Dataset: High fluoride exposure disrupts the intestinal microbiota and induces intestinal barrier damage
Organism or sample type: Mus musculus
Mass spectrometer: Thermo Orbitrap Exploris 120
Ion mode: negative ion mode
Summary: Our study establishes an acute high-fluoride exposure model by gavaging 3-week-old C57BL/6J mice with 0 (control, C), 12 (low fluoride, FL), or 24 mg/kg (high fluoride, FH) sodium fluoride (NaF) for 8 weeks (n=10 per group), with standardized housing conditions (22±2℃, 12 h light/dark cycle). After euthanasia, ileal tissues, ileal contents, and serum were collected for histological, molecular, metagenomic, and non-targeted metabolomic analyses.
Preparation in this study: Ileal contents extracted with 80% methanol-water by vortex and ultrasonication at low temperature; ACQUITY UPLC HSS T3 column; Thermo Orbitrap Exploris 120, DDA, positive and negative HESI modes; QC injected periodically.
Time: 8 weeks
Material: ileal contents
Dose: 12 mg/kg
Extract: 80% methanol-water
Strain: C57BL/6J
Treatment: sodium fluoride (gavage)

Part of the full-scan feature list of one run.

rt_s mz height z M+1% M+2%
331 509.2204 2.2e6 1 35 8
331 459.2718 2.0e6 1 28 -
331 87.0649 5.2e5 - - -
331 520.3023 4.7e5 1 43 -
331 449.2424 4.4e5 - - -
331 516.1488 4.0e5 - - -
331 101.9335 2.8e6 - - -
331 435.2743 2.4e6 1 33 -
331 309.2065 2.3e6 1 21 -
331 591.1348 1.1e6 1 47 11
331 781.5610 1.1e6 1 51 -
331 819.5538 1.0e6 1 50 41
331 539.2150 1.0e6 1 30 37
331 552.1265 1.0e6 1 30 95
331 805.5578 9.2e5 1 49 22
331 510.1844 9.1e5 1 32 34
331 531.2028 6.3e5 1 53 -
331 603.3422 5.2e5 1 31 -
331 425.2452 4.6e5 - - -
331 537.2154 4.2e5 1 24 -
331 517.3170 4.0e5 1 35 -
331 701.4982 3.7e5 1 47 -
331 799.5709 3.3e5 1 60 -
331 857.5955 1.1e6 1 51 21
331 181.0714 3.3e5 - - -
331 389.2687 2.5e6 1 28 -
331 392.2625 4.2e5 - - -
332 518.1435 4.0e5 - - -
332 699.3798 3.2e5 - - -
332 365.2689 4.4e5 - - -
333 451.2553 3.7e5 - - -
333 515.2058 2.0e6 1 34 10
333 337.2380 6.0e5 - - -
333 620.4240 4.0e5 - - -
333 422.2666 3.9e5 1 26 -
333 609.3921 3.6e5 - - -
333 552.2031 7.3e5 1 34 -
333 439.2832 3.8e5 - - -
334 317.2116 1.1e6 1 24 -
334 349.2374 7.3e5 1 20 -
334 555.2412 6.4e5 1 44 -
334 509.2895 4.2e5 1 28 -
334 509.2575 4.0e5 - - -
334 616.1577 3.3e5 1 48 91
334 523.3041 3.2e5 - - -
334 457.3304 5.9e5 1 35 -
334 253.1805 5.6e5 1 15 -
334 341.3052 3.4e5 - - -
334 383.3522 8.0e5 - - -
334 512.3349 3.5e5 1 36 -
334 504.3686 3.3e5 - - -
334 619.4206 1.0e6 - - -
334 385.2700 4.7e5 1 36 -
334 640.2551 4.1e5 1 41 -
335 538.3528 1.5e6 1 37 -
335 612.2602 1.4e6 1 36 13
335 530.3018 5.7e5 1 33 39
335 261.0984 4.1e5 - - -
335 277.1440 3.3e5 - - -
335 437.2671 3.5e5 - - -
335 381.3364 4.0e5 - - -
336 576.3316 5.7e5 1 31 -
336 411.1472 5.3e5 1 32 29
336 460.2826 5.0e5 1 31 -
336 333.2046 3.3e5 - - -
336 495.3321 9.9e5 1 29 -
336 271.2273 2.1e6 1 17 -
336 256.8458 4.5e5 - - -
337 91.0035 2.8e6 - - -
337 449.3265 8.7e5 1 28 -
337 371.1522 5.3e5 1 31 -
337 699.3801 4.4e5 - - -
337 255.8217 3.3e5 - - -
337 200.8585 8.3e5 - - -
337 297.7326 3.5e5 - - -
337 341.2437 8.1e5 1 22 -
337 565.2285 4.7e5 - - -
337 257.8186 3.2e5 - - -
338 359.2218 1.5e6 1 28 -
338 707.3848 8.4e5 1 40 10
338 447.3106 8.6e5 1 31 -
339 520.2650 9.8e5 1 21 -
339 493.3162 7.0e5 1 35 -
339 598.2077 4.9e5 1 31 83
339 116.9316 4.8e5 - - -
339 100.9366 4.6e5 - - -
339 652.1275 4.4e5 1 44 -
339 523.3110 4.0e5 - - -
339 592.1963 3.5e5 1 57 -
339 905.5622 1.2e6 1 51 13
340 546.3206 8.3e5 1 25 -
340 598.3348 3.4e5 - - -
340 947.6086 1.9e6 1 53 19
340 173.9258 1.0e6 - - -
340 129.9361 6.4e5 - - -
340 688.2602 6.1e5 1 26 35
340 163.8970 4.9e5 - - -
340 686.2595 3.8e5 - - -
340 608.3168 1.3e6 1 29 -
340 623.3419 9.8e5 1 32 -
